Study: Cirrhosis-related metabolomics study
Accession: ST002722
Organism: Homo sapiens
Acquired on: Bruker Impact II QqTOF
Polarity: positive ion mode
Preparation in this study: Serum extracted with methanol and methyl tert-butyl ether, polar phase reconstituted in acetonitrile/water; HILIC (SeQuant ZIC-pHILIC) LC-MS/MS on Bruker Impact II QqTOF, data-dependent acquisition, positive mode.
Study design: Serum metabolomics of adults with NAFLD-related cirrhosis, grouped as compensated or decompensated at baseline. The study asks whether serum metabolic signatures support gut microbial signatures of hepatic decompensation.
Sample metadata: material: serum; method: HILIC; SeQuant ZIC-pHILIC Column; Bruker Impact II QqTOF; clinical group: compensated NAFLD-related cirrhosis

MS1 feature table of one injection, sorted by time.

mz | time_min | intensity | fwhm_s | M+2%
333.137 | 12.07 | 9.3e2 | 11 | -
243.033 | 12.07 | 5.7e2 | 12 | -
496.347 | 12.09 | 6.5e2 | 7 | -
102.132 | 12.13 | 6.8e2 | 5 | -
141.045 | 12.13 | 4.0e2 | 4 | -
95.064 | 12.17 | 5.4e2 | 13 | -
124.092 | 12.19 | 4.8e2 | 12 | -
298.060 | 12.22 | 6.9e2 | 8 | -
228.203 | 12.22 | 5.1e2 | 6 | -
311.153 | 12.28 | 1.8e3 | 35 | -
158.087 | 12.28 | 5.5e2 | 10 | -
108.060 | 12.36 | 1.7e3 | 96 | -
159.056 | 12.36 | 6.6e2 | 24 | -
95.064 | 12.36 | 6.2e2 | 23 | -
112.062 | 12.36 | 5.0e2 | 11 | -
141.045 | 12.36 | 4.8e2 | 8 | -
200.047 | 12.37 | 9.0e2 | 38 | -
179.068 | 12.37 | 4.5e2 | 6 | -
129.071 | 12.39 | 6.3e2 | 13 | -
175.033 | 12.40 | 5.2e2 | 19 | -
325.169 | 12.46 | 5.5e2 | 5 | -
272.023 | 12.49 | 4.9e2 | 9 | -
159.004 | 12.50 | 4.3e2 | 9 | -
124.091 | 12.54 | 3.9e2 | 6 | -
119.095 | 12.56 | 7.5e2 | 10 | -
86.101 | 12.56 | 5.2e2 | 5 | -
111.079 | 12.57 | 8.3e2 | 51 | -
102.132 | 12.57 | 5.0e2 | 19 | -
355.115 | 12.58 | 5.6e2 | 8 | -
333.134 | 12.59 | 1.1e3 | 43 | -
83.026 | 12.59 | 1.0e3 | 36 | -
247.216 | 12.59 | 4.9e2 | 13 | -
171.101 | 12.61 | 1.4e3 | 23 | -
125.076 | 12.65 | 1.1e3 | 44 | -
158.087 | 12.69 | 5.8e2 | 7 | -
102.059 | 12.69 | 4.0e2 | 5 | -
116.075 | 12.70 | 5.9e2 | 38 | -
212.101 | 12.73 | 9.7e2 | 18 | -
106.091 | 12.73 | 5.0e2 | 12 | -
311.206 | 12.76 | 2.1e3 | 13 | -
295.175 | 12.76 | 1.4e3 | 11 | -
228.203 | 12.76 | 6.4e2 | 22 | -
248.028 | 12.81 | 1.5e3 | 9 | -
593.014 | 12.81 | 1.5e3 | 8 | -
478.017 | 12.81 | 1.4e3 | 9 | -
116.006 | 12.81 | 1.4e3 | 8 | -
135.029 | 12.81 | 1.3e3 | 8 | -
231.001 | 12.81 | 9.1e2 | 9 | -
363.022 | 12.81 | 8.1e2 | 8 | -
137.988 | 12.83 | 2.0e3 | 12 | -
329.219 | 12.83 | 5.8e2 | 12 | -
159.057 | 12.83 | 4.3e2 | 14 | -
312.212 | 12.89 | 5.3e2 | 14 | -
130.055 | 12.89 | 6.7e2 | 31 | -
328.147 | 12.91 | 4.5e2 | 5 | -
496.349 | 12.91 | 9.4e2 | 10 | -
280.145 | 12.93 | 5.2e2 | 3 | -
294.162 | 12.94 | 6.9e2 | 5 | -
120.961 | 12.94 | 4.9e2 | 13 | -
311.153 | 13.03 | 1.2e3 | 20 | -
272.025 | 13.03 | 6.2e2 | 14 | -
247.216 | 13.06 | 5.0e2 | 7 | -
81.035 | 13.06 | 3.4e2 | 10 | -
325.168 | 13.09 | 5.6e2 | 5 | -
102.132 | 13.13 | 4.0e2 | 5 | -
111.079 | 13.18 | 5.9e2 | 30 | -
171.101 | 13.20 | 1.3e3 | 25 | -
311.207 | 13.23 | 6.7e2 | 12 | -
333.135 | 13.30 | 1.2e3 | 34 | -
264.223 | 13.31 | 7.2e2 | 23 | -
162.118 | 13.31 | 5.4e2 | 17 | -
119.094 | 13.31 | 5.8e2 | 7 | -
102.132 | 13.37 | 4.7e2 | 9 | -
81.035 | 13.39 | 6.7e2 | 19 | -
86.100 | 13.39 | 5.8e2 | 5 | -
179.067 | 13.45 | 5.3e2 | 5 | -
315.239 | 13.45 | 4.9e2 | 8 | -
272.024 | 13.56 | 5.6e2 | 28 | -
86.100 | 13.59 | 6.1e2 | 6 | -
311.211 | 13.59 | 5.0e2 | 8 | -
200.047 | 13.63 | 1.2e3 | 62 | -
311.153 | 13.63 | 6.5e2 | 25 | -
116.075 | 13.67 | 4.7e2 | 7 | -
228.201 | 13.67 | 6.2e2 | 6 | -
311.207 | 13.71 | 5.7e2 | 7 | -
125.076 | 13.72 | 7.2e2 | 25 | -
86.101 | 13.78 | 4.2e2 | 4 | -
159.001 | 13.79 | 4.8e2 | 3 | -
81.035 | 13.80 | 5.6e2 | 6 | -
315.238 | 13.80 | 4.0e2 | 4 | -
159.056 | 13.81 | 6.4e2 | 9 | -
272.025 | 13.83 | 6.4e2 | 4 | -
132.107 | 13.91 | 7.1e2 | 12 | -
81.035 | 13.91 | 5.2e2 | 5 | -
116.075 | 13.93 | 4.3e2 | 11 | -
333.133 | 13.96 | 5.7e2 | 9 | -
272.025 | 13.98 | 5.6e2 | 6 | -
264.223 | 13.98 | 5.1e2 | 2 | -
119.094 | 13.99 | 6.2e2 | 7 | -
159.002 | 14.00 | 4.5e2 | 4 | -
175.033 | 14.10 | 5.0e2 | 17 | -
132.107 | 14.16 | 5.0e2 | 5 | -
224.119 | 14.21 | 8.5e2 | 20 | -
125.076 | 14.21 | 7.4e2 | 20 | -
264.223 | 14.22 | 5.1e2 | 13 | -
315.239 | 14.26 | 6.0e2 | 16 | -
116.076 | 14.26 | 5.0e2 | 7 | -
102.132 | 14.30 | 4.2e2 | 5 | -
81.035 | 14.33 | 5.9e2 | 5 | -
264.224 | 14.39 | 5.3e2 | 6 | -
132.107 | 14.39 | 5.2e2 | 8 | -
81.035 | 14.48 | 6.1e2 | 6 | -
132.107 | 14.54 | 4.9e2 | 12 | -
130.114 | 14.55 | 6.8e2 | 17 | -
315.238 | 14.56 | 6.0e2 | 10 | -
175.033 | 14.58 | 3.8e2 | 5 | -
311.207 | 14.61 | 7.0e2 | 62 | -
190.169 | 14.63 | 5.0e2 | 10 | -
125.076 | 14.65 | 6.2e2 | 9 | -
102.132 | 14.65 | 6.4e2 | 10 | -
264.223 | 14.69 | 5.9e2 | 9 | -
205.162 | 14.72 | 4.9e2 | 9 | -
130.091 | 14.73 | 5.8e2 | 12 | -
155.980 | 14.74 | 5.4e2 | 7 | -
81.035 | 14.76 | 6.4e2 | 7 | -
228.203 | 14.78 | 6.9e2 | 3 | -
315.239 | 14.82 | 8.0e2 | 6 | -
104.112 | 14.83 | 7.0e2 | 10 | -
119.094 | 14.83 | 5.6e2 | 7 | -
157.086 | 14.88 | 8.8e2 | 3 | -
116.075 | 14.90 | 4.7e2 | 6 | -
175.033 | 14.90 | 4.3e2 | 6 | -
159.003 | 14.90 | 6.0e2 | 7 | -
315.240 | 14.90 | 5.2e2 | 3 | -
86.100 | 14.91 | 5.3e2 | 2 | -
147.118 | 14.94 | 6.1e2 | 3 | -
315.237 | 14.97 | 6.0e2 | 6 | -
119.095 | 14.97 | 5.1e2 | 3 | -
189.165 | 14.98 | 7.8e2 | 5 | -
188.145 | 14.99 | 6.5e2 | 12 | -
81.035 | 15.01 | 7.7e2 | 11 | -
125.076 | 15.01 | 6.6e2 | 4 | -
116.075 | 15.02 | 6.1e2 | 3 | -
311.205 | 15.08 | 5.9e2 | 3 | -
315.238 | 15.11 | 7.4e2 | 25 | -
98.980 | 15.12 | 1.7e3 | 9 | -
318.136 | 15.12 | 4.6e2 | 2 | -
130.113 | 15.14 | 6.0e2 | 6 | -
311.207 | 15.15 | 7.7e2 | 40 | -
119.095 | 15.15 | 4.0e2 | 3 | -
81.035 | 15.16 | 6.6e2 | 9 | -
434.078 | 15.19 | 9.0e2 | 12 | -
228.201 | 15.19 | 4.6e2 | 4 | -
130.114 | 15.30 | 4.9e2 | 4 | -
183.117 | 15.30 | 6.4e2 | 11 | -
228.203 | 15.35 | 4.7e2 | 11 | -
116.075 | 15.38 | 5.5e2 | 17 | -
157.086 | 15.38 | 5.4e2 | 8 | -
147.119 | 15.40 | 7.9e2 | 8 | -
130.114 | 15.42 | 5.1e2 | 3 | -
191.145 | 15.49 | 8.6e2 | 18 | -
86.101 | 15.49 | 5.3e2 | 4 | -
264.224 | 15.53 | 7.5e2 | 7 | -
116.991 | 15.57 | 5.1e2 | 7 | -
170.097 | 15.57 | 4.6e2 | 5 | -
111.060 | 15.59 | 5.3e2 | 17 | -
148.066 | 15.61 | 7.7e2 | 19 | -
175.033 | 15.62 | 5.4e2 | 4 | -
81.035 | 15.63 | 5.2e2 | 6 | -
311.210 | 15.65 | 7.7e2 | 5 | -
125.076 | 15.65 | 4.9e2 | 9 | -
315.239 | 15.68 | 6.5e2 | 40 | -
132.107 | 15.71 | 6.4e2 | 18 | -
83.025 | 15.72 | 2.5e3 | 68 | -
331.154 | 15.72 | 1.2e3 | 17 | -
157.085 | 15.75 | 5.1e2 | 9 | -
264.222 | 15.76 | 5.5e2 | 13 | -
311.209 | 15.77 | 8.3e2 | 19 | -
173.990 | 15.77 | 4.2e2 | 6 | -
310.176 | 15.79 | 9.4e2 | 23 | -
73.069 | 15.90 | 5.0e2 | 7 | -
177.012 | 15.90 | 4.5e2 | 5 | -
295.157 | 15.97 | 2.2e3 | 13 | -
125.076 | 15.97 | 5.5e2 | 6 | -
189.140 | 16.00 | 9.1e2 | 20 | -
102.132 | 16.00 | 5.7e2 | 12 | -
175.034 | 16.06 | 5.0e2 | 12 | -
315.207 | 16.10 | 1.3e3 | 24 | -
132.106 | 16.10 | 6.1e2 | 14 | -
212.099 | 16.10 | 4.7e2 | 13 | -
112.081 | 16.10 | 8.1e2 | 10 | -
623.384 | 16.13 | 1.2e3 | 16 | -
212.101 | 16.13 | 8.1e2 | 21 | -
629.389 | 16.16 | 3.8e2 | 7 | -
101.112 | 16.19 | 1.8e3 | 16 | -
358.208 | 16.19 | 7.5e2 | 23 | -
102.096 | 16.22 | 1.2e3 | 20 | -
477.280 | 16.22 | 1.1e3 | 21 | -
645.367 | 16.23 | 7.4e2 | 15 | -
102.132 | 16.29 | 4.7e2 | 26 | -
